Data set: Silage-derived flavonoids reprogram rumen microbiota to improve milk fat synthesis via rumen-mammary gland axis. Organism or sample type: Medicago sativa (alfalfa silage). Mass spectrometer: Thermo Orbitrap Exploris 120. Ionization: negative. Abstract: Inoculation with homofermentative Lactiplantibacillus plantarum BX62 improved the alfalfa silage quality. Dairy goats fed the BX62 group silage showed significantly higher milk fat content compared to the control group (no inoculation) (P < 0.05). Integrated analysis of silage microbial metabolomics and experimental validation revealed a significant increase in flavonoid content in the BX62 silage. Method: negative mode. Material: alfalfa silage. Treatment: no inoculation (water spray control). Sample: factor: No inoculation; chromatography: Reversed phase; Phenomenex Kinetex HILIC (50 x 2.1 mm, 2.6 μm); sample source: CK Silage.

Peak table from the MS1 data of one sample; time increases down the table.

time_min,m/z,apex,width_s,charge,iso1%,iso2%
3.52,566.1284,2.3e6,4,-,-,-
3.52,493.2534,2.3e6,6,2,56,-
3.52,447.0011,2.2e6,4,1,31,-
3.52,373.1855,2.1e6,17,-,-,-
3.52,441.1176,2.0e6,5,-,-,-
3.52,1023.4886,2.0e6,2,2,108,-
3.52,420.2062,1.8e6,7,-,-,-
3.52,353.1012,1.7e6,3,-,-,-
3.52,989.2107,1.6e6,2,-,-,-
3.52,667.1966,1.5e6,2,-,-,-
3.52,749.1693,1.5e6,3,1,70,-
3.52,943.3309,1.4e6,2,1,87,-
3.52,629.2811,1.3e6,2,-,-,-
3.52,884.4558,1.3e6,3,2,89,-
3.52,369.1539,1.1e6,4,-,-,-
3.52,77.3474,1.0e6,2,-,-,-
3.52,73.4613,1.0e6,2,-,-,-
3.52,336.1474,9.2e5,4,-,-,-
3.52,855.2110,7.3e6,4,1,47,24
3.52,365.0417,7.2e6,4,1,16,27
3.52,451.1626,5.3e6,6,1,27,-
3.52,1125.4853,5.3e6,2,1,72,46
3.52,347.0869,4.6e6,4,1,27,-
3.52,562.2392,2.7e6,4,2,64,-
3.52,942.4608,2.6e6,3,2,106,-
3.52,257.1381,2.4e6,4,-,-,-
3.52,949.4875,2.2e6,4,2,128,-
3.52,401.1814,2.0e6,5,-,-,-
3.52,681.1182,2.0e6,2,-,-,-
3.52,377.1717,1.7e6,7,-,-,-
3.52,605.1390,1.5e6,4,-,-,-
3.52,643.1070,1.4e6,3,-,-,-
3.52,580.1437,1.3e6,4,-,-,-
3.52,638.3023,1.3e6,5,-,-,-
3.52,590.2864,1.2e6,2,-,-,-
3.52,159.1020,1.1e6,2,-,-,-
3.52,1128.2286,1.1e6,2,-,-,-
3.52,845.3721,1.0e6,2,-,-,-
3.52,698.3047,9.9e5,5,-,-,-
3.53,795.9157,4.3e6,3,1,46,-
